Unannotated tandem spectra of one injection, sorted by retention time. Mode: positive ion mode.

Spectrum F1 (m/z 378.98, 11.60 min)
**>30%** 198.97 227.02 231.05 259.94 260.84 263.05 286.99 319.95 320.86 360.04 360.95 362.16
**10-30%** 258.83 334.14

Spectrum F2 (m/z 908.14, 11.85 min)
**>30%** 790.55 792.51 848.59 850.45 870.68 871.75 872.62 888.42 889.40 890.32 891.07
**10-30%** 788.38 791.63 849.57

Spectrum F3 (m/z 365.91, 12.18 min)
**>30%** 202.93 305.02 347.04
**<10%** 184.92 203.92 306.05 348.03

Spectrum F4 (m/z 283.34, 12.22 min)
**>30%** 244.74 246.77 263.98 264.96 266.93
**10-30%** 222.94 265.94 268.02
**<10%** 162.99 164.93 166.93 219.97 224.91 240.93

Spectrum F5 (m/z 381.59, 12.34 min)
**>30%** 254.71 264.85 266.03 289.02 320.96 322.91 363.06 364.13
**10-30%** 198.91 256.80 322.04 323.98 344.92 362.13

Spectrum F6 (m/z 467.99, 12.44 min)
**>30%** 407.19 408.96 449.21 450.25
**10-30%** 257.03 349.91 350.92 351.94 408.18 410.01 410.95 423.08 432.89 451.28

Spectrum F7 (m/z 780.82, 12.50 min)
**>30%** 662.58 664.08 664.58 721.41 722.43 761.74
**10-30%** 546.51 661.73 665.66 720.40 743.79 744.76 762.52 763.27

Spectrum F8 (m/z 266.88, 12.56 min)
**>30%** 202.98 248.92 250.87
**10-30%** 198.75 219.95 249.92 251.91 252.87
**<10%** 118.80 206.81 208.75 248.01 253.96 266.86

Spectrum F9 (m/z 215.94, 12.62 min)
**>30%** 171.88
**10-30%** 80.68 96.74 98.81 154.87 173.00 196.88 198.00 199.06
**<10%** 82.86 112.91 124.91

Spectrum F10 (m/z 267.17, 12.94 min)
**>30%** 198.76 202.96 219.92 250.88
**10-30%** 118.79 203.95 208.79 247.99 248.97 249.96 251.87 252.86
**<10%** 206.80 221.02

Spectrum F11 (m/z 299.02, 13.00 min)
**>30%** 180.86 279.96 280.98
**10-30%** 181.97 253.94 262.86 282.09
**<10%** 173.97 232.00 235.02 238.97 240.92 255.00 260.82

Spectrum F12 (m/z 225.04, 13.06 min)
**>30%** 164.76 206.95 208.92 210.87
**<10%** 96.79 98.79 195.03 197.07 207.98

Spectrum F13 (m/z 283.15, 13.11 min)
**>30%** 263.92 264.96 265.97 266.94
**10-30%** 244.85 246.76
**<10%** 118.86 164.98 222.96 224.90 239.95 268.03

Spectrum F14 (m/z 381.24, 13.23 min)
**>30%** 254.79 264.85 265.97 321.01 322.05 322.97 362.05 363.00 364.05
**10-30%** 264.00 288.87 312.85 320.16 344.94

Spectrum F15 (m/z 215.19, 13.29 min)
**>30%** 171.90
**10-30%** 96.68 154.89 196.91
**<10%** 98.84 112.76 124.95 172.92 178.91 181.00 195.90 197.98 199.07

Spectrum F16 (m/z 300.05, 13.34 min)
**>30%** 180.85 242.96 281.04 282.02
**10-30%** 174.02 231.94 253.95 255.01 256.02 257.01 262.84 283.06
**<10%** 240.95 253.09

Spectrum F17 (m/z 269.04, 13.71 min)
**>30%** 252.89 253.86
**10-30%** 210.94 251.97 254.85
**<10%** 249.95 250.97 255.89

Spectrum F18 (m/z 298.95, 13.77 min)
**>30%** 281.00
**10-30%** 180.87 280.02
**<10%** 231.97 253.98 282.08

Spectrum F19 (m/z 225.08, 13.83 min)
**>30%** 208.92 210.83
**10-30%** 206.97
**<10%** 164.78

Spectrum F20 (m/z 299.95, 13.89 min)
**>30%** 180.87 242.86 280.96 282.00
**10-30%** 231.97 253.96 257.06 283.04
**<10%** 173.97 182.99 240.86 241.95 260.86 262.91

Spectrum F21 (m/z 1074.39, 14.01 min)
**>30%** 956.30 957.53 958.41 1016.04 1036.50 1037.25 1038.20 1053.98 1055.29 1055.96 1056.63
**10-30%** 1016.73 1043.50 1050.23

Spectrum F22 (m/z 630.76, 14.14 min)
**>30%** 512.83 513.83 514.75 571.97 572.75 594.42 612.24
**10-30%** 562.65 570.75 573.91 584.88 595.21 611.46 613.10

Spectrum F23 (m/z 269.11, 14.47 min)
**>30%** 252.90
**10-30%** 251.92 253.89 254.84
**<10%** 250.02 250.94 255.87

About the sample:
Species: Geotrichum candidum
Mass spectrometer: LTQ FT
This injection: strain: BW138A; method: flow-probe liquid microjunction sampling, LTQ FT, MS1; material: microbial culture
Data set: 40 Microbial Strains Worldwide Real-Time Metabolomics Using Flow-Probe Raw Thermo Files
